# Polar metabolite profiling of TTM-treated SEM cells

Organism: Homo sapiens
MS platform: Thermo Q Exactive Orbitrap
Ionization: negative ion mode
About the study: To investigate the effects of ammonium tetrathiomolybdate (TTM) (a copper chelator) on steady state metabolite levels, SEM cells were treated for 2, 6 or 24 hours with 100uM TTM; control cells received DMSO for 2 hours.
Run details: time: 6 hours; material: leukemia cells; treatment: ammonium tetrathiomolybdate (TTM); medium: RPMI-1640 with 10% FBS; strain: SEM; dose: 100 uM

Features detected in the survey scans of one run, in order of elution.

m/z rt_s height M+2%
85.004 690 2.2e5 -
241.035 690 2.1e5 -
407.027 691 8.1e5 -
439.034 691 5.5e5 -
390.981 691 3.9e5 -
380.051 691 3.2e5 -
383.063 691 2.3e5 -
386.072 691 2.3e5 -
424.041 692 1.5e6 -
168.981 692 6.2e5 -
417.051 692 3.1e5 -
237.999 692 2.7e5 -
185.020 692 2.1e5 -
275.020 692 2.1e5 -
345.046 693 1.9e6 -
154.014 693 1.4e6 -
381.047 693 1.3e6 -
441.049 693 9.6e5 -
394.031 693 5.2e5 -
497.058 693 4.3e5 -
465.068 693 3.8e5 -
352.981 693 3.8e5 -
378.067 693 2.9e5 -
448.968 693 2.8e5 -
495.042 693 2.8e5 -
396.031 693 2.7e5 -
291.053 693 2.2e5 -
268.038 693 2.0e5 -
100.988 695 1.4e6 -
364.051 695 5.1e5 -
206.960 695 4.8e5 -
308.062 695 3.5e5 -
450.088 695 3.0e5 -
289.995 695 2.8e5 -
250.949 696 3.7e6 -
147.030 696 3.2e6 -
303.999 696 2.8e6 -
397.042 696 2.5e6 -
87.009 696 1.3e6 -
426.056 696 1.1e6 -
